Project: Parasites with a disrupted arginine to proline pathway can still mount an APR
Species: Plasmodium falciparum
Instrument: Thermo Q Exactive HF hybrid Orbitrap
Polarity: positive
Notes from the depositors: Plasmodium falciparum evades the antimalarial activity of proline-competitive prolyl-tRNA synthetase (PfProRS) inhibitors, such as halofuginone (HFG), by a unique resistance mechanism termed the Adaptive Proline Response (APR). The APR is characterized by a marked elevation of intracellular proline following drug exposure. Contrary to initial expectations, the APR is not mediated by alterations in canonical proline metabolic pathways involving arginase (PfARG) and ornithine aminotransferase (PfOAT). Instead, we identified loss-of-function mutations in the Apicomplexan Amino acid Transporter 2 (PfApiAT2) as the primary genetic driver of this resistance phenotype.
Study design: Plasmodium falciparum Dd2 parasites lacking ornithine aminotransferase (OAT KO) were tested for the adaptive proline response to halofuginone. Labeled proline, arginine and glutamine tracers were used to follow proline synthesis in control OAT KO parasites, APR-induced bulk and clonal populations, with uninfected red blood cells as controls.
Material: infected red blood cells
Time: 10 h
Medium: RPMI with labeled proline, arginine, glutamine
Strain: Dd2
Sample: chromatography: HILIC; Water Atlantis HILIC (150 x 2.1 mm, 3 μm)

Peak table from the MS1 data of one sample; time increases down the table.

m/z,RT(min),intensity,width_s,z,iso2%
790.557,5.19,3.4e6,3,1,-
749.531,5.19,2.1e6,4,1,12
764.542,5.19,1.9e6,4,1,-
339.288,5.19,1.7e6,4,1,2
549.487,5.19,1.5e6,4,1,6
591.534,5.19,1.5e6,4,1,10
773.531,5.19,1.4e6,4,1,-
597.487,5.19,1.4e6,3,1,-
589.518,5.19,1.3e6,4,1,-
794.590,5.19,1.1e6,4,1,13
747.516,5.19,1.0e6,3,1,-
653.550,5.19,6.5e5,4,-,-
762.525,5.19,6.2e5,3,1,-
337.273,5.19,5.3e5,3,1,-
629.551,5.19,4.7e5,4,1,-
786.526,5.19,4.5e5,3,1,-
466.175,5.19,4.3e5,3,1,-
493.292,5.19,4.2e5,4,1,-
573.487,5.19,2.0e6,3,1,-
788.542,5.19,1.8e6,4,1,-
563.502,5.19,8.5e5,4,1,9
449.148,5.19,4.0e5,3,1,-
768.564,5.21,5.0e5,3,1,-
141.000,5.21,7.0e5,6,-,-
268.103,5.22,3.5e6,4,1,-
196.169,5.22,2.9e6,2,-,-
186.222,5.22,2.3e6,7,-,-
158.027,5.23,2.1e6,4,-,-
669.179,5.23,6.4e5,19,-,-
172.133,5.25,5.6e5,3,-,-
216.085,5.25,1.4e6,11,-,-
300.201,5.26,8.4e5,6,1,-
505.389,5.26,6.7e5,4,2,-
172.133,5.26,6.6e5,1,-,-
283.175,5.26,6.5e5,6,1,-
617.179,5.26,5.2e5,20,-,-
100.076,5.27,3.5e6,2,-,-
158.027,5.29,2.4e6,3,-,-
616.175,5.29,1.4e6,23,-,-
279.093,5.29,1.1e6,17,-,-
